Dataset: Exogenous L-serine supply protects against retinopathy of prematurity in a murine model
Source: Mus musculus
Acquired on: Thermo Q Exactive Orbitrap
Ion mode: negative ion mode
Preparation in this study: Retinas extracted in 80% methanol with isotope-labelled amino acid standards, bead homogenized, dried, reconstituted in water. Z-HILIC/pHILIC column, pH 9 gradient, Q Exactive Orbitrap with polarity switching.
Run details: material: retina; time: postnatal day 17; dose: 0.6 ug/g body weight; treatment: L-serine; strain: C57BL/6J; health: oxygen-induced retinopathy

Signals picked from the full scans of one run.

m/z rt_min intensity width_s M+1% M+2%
192.0512 1.75 1.4e4 7 - -
153.0766 1.75 1.4e4 40 - -
109.0598 1.75 1.4e4 67 - -
260.1140 1.75 1.3e4 12 - -
155.0446 1.75 1.2e4 9 - -
203.0753 1.77 1.7e4 56 - -
284.1252 1.77 1.5e4 27 - -
161.0534 1.82 1.2e4 13 - -
78.3860 1.84 2.1e4 26 - -
258.1096 1.84 1.4e4 25 - -
183.0101 1.84 1.4e4 75 - -
172.0865 1.84 1.4e4 12 - -
93.0445 1.86 2.9e4 135 - -
310.9007 1.86 2.4e4 57 - -
207.0106 1.86 1.8e4 52 - -
107.0600 1.86 1.8e4 111 - -
139.0691 1.86 1.7e4 51 - -
150.9963 1.86 1.7e4 144 - -
299.1475 1.86 1.6e4 85 - -
258.9198 1.86 1.6e4 50 - -
178.9822 1.86 1.5e4 45 - -
462.3133 1.86 1.5e4 9 - -
254.2193 1.86 1.4e4 13 - -
235.9738 1.86 1.4e4 28 - -
134.8634 1.86 1.4e4 26 - -
291.1099 1.86 1.3e4 14 - -
258.0984 1.86 1.3e4 22 - -
233.9229 1.86 1.2e4 31 - -
143.0810 1.88 1.7e4 109 - -
485.1322 1.90 2.7e4 33 - -
111.0379 1.90 2.1e4 29 - -
185.0692 1.90 2.1e4 164 - -
156.9427 1.90 1.9e4 74 - -
266.1147 1.92 4.0e4 78 - -
96.0316 1.92 2.4e4 157 - -
83.0374 1.92 1.9e4 87 - -
513.1632 1.92 1.8e4 34 - -
88.4909 1.92 1.6e4 13 - -
232.1190 1.92 1.5e4 20 - -
203.8330 1.92 1.4e4 17 - -
116.9581 1.92 1.2e4 33 - -
204.9334 1.95 1.4e4 10 - -
206.1032 1.95 1.2e4 16 - -
107.0553 1.97 3.5e4 13 - -
212.8332 2.01 2.1e4 62 - -
94.9963 2.01 2.1e4 16 - -
94.9628 2.01 1.8e4 8 - -
89.0231 2.01 1.6e4 55 - -
196.9705 2.01 1.4e4 21 - -
165.0654 2.01 1.3e4 22 - -
231.0874 2.01 1.2e4 42 - -
106.0598 2.03 1.1e5 14 - -
117.0444 2.03 4.6e4 186 - -
84.7170 2.03 2.0e4 25 - -
78.3872 2.03 1.7e4 11 - -
153.0766 2.03 1.2e4 10 - -
203.1036 2.03 1.2e4 29 - -
119.0348 2.06 5.0e4 152 - -
67.0289 2.06 4.3e4 9 - -
226.0832 2.06 2.7e4 16 - -
209.0566 2.06 1.4e4 8 - -
247.0936 2.06 1.3e4 14 - -
129.0443 2.08 2.6e4 141 - -
227.0923 2.08 1.4e4 7 - -
120.0314 2.08 1.4e4 16 - -
279.1099 2.10 1.4e4 26 - -
284.1252 2.10 1.4e4 47 - -
219.0986 2.10 1.2e4 16 - -
323.1674 2.10 1.2e4 32 - -
194.8671 2.14 3.7e4 82 - -
210.9123 2.17 1.5e4 17 - -
134.9715 2.17 1.4e4 45 - -
100.9843 2.17 1.3e4 16 - -
209.0818 2.17 1.3e4 11 - -
166.0971 2.19 1.8e4 52 - -
82.9528 2.19 1.3e4 16 - -
103.0386 2.19 1.2e4 9 - -
114.0183 2.21 9.7e4 5 - -
164.0449 2.21 9.6e4 12 - -
150.0293 2.21 9.5e4 8 - -
94.0034 2.21 9.2e4 7 - -
151.0609 2.21 8.9e4 141 - -
126.0294 2.21 8.6e4 5 - -
140.0450 2.21 8.5e4 13 - -
179.0559 2.21 8.4e4 7 - -
98.0347 2.21 7.9e4 145 - -
137.0454 2.21 7.6e4 42 - -
97.0030 2.21 7.6e4 8 - -
84.0190 2.21 7.3e4 29 - -
166.0606 2.21 7.3e4 191 - -
123.0186 2.21 7.3e4 5 - -
69.0081 2.21 7.3e4 7 - -
153.0291 2.21 6.7e4 8 - -
154.0605 2.21 5.8e4 9 - -
127.0498 2.21 5.8e4 146 - -
178.0606 2.21 5.8e4 46 - -
110.0233 2.21 5.3e4 5 - -
84.0078 2.21 5.3e4 7 - -
177.0402 2.21 4.9e4 16 - -
180.0401 2.21 4.8e4 5 - -
